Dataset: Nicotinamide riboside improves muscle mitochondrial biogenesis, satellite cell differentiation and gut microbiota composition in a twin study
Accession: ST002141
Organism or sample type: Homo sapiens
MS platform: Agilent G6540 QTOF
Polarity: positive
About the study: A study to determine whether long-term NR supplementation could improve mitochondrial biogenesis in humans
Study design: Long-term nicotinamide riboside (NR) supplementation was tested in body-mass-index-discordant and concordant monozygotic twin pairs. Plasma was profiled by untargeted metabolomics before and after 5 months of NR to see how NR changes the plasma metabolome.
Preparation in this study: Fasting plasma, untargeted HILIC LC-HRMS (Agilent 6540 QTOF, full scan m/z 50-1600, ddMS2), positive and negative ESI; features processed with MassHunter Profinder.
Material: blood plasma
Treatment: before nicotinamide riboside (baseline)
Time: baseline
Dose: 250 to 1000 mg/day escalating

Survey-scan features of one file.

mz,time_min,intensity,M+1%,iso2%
251.152,2.41,3.9e2,-,-
199.129,2.42,1.1e3,-,-
316.321,2.42,7.2e2,-,-
195.149,2.42,7.0e2,-,-
229.198,2.42,6.1e2,-,-
422.346,2.42,4.6e2,-,-
105.041,2.42,4.1e2,-,-
142.097,2.43,5.1e2,-,-
312.326,2.44,1.1e3,-,-
243.134,2.44,8.9e2,-,-
388.257,2.44,5.0e2,-,-
155.118,2.44,4.8e2,-,-
283.175,2.44,4.0e2,-,-
358.092,2.45,8.2e2,-,-
223.217,2.45,7.4e2,-,-
131.162,2.45,6.8e2,-,-
391.342,2.45,6.7e2,-,-
170.129,2.45,3.8e2,-,-
571.458,2.46,9.1e2,-,-
226.179,2.46,8.2e2,-,-
146.117,2.47,1.2e3,-,-
285.298,2.47,9.0e2,-,-
227.175,2.48,1.6e3,-,-
428.337,2.48,1.0e3,-,-
326.147,2.48,8.7e2,-,-
237.232,2.48,5.2e2,-,-
280.240,2.48,4.3e2,-,-
243.208,2.48,4.3e2,-,-
484.400,2.48,3.9e2,-,-
90.935,2.49,5.9e2,-,-
250.144,2.49,4.7e2,-,-
288.226,2.49,4.1e2,-,-
488.298,2.50,2.1e3,34,-
466.317,2.50,1.7e3,34,-
510.354,2.50,7.8e2,-,-
702.535,2.50,6.4e2,-,-
157.134,2.50,5.8e2,-,-
266.224,2.50,5.5e2,-,-
538.543,2.50,5.1e2,-,-
448.307,2.51,1.6e3,37,-
430.296,2.51,1.2e3,25,-
158.118,2.51,1.1e3,-,-
289.290,2.51,6.9e2,-,-
759.570,2.51,5.4e2,-,-
504.275,2.52,4.6e2,-,-
302.207,2.52,4.0e2,-,-
483.408,2.53,1.5e3,-,-
541.450,2.53,7.8e2,-,-
365.342,2.54,4.8e2,-,-
372.272,2.54,4.8e2,-,-
194.118,2.55,2.1e3,-,-
260.150,2.55,1.2e3,-,-
282.279,2.55,6.6e2,-,-
440.380,2.55,5.1e2,-,-
153.103,2.55,4.7e2,-,-
472.374,2.55,4.2e2,-,-
243.134,2.56,7.6e2,-,-
193.143,2.56,6.8e2,-,-
256.175,2.56,5.8e2,-,-
672.525,2.56,4.9e2,-,-
114.127,2.57,7.8e2,-,-
381.341,2.57,6.4e2,-,-
203.064,2.57,6.4e2,-,-
410.348,2.57,4.8e2,-,-
325.205,2.57,4.7e2,-,-
760.579,2.57,4.5e2,-,-
287.097,2.57,4.5e2,-,-
450.317,2.57,4.3e2,-,-
147.983,2.57,4.3e2,-,-
141.101,2.57,4.1e2,-,-
122.081,2.58,1.3e3,-,-
259.013,2.58,1.2e3,-,-
520.339,2.58,1.0e3,-,-
382.379,2.58,8.0e2,-,-
279.168,2.58,7.5e2,-,-
319.286,2.58,6.2e2,-,-
386.123,2.58,6.2e2,-,-
396.360,2.58,4.4e2,-,-
213.147,2.58,4.3e2,-,-
147.078,2.58,4.0e2,-,-
685.436,2.58,4.0e2,-,-
170.126,2.59,6.3e2,-,-
300.040,2.59,5.7e2,-,-
285.219,2.59,5.0e2,-,-
312.158,2.59,4.6e2,-,-
190.051,2.60,1.7e3,-,-
378.327,2.60,7.1e2,-,-
178.090,2.60,6.7e2,-,-
346.133,2.60,4.8e2,-,-
364.143,2.60,4.2e2,-,-
105.042,2.60,4.1e2,-,-
64.016,2.61,2.2e3,-,-
302.199,2.61,7.7e2,-,-
288.087,2.61,6.0e2,-,-
497.343,2.61,5.0e2,-,-
181.169,2.61,4.7e2,-,-
111.091,2.61,3.9e2,-,-
537.532,2.62,9.2e2,-,-
492.187,2.62,4.6e2,-,-
659.512,2.62,4.3e2,-,-
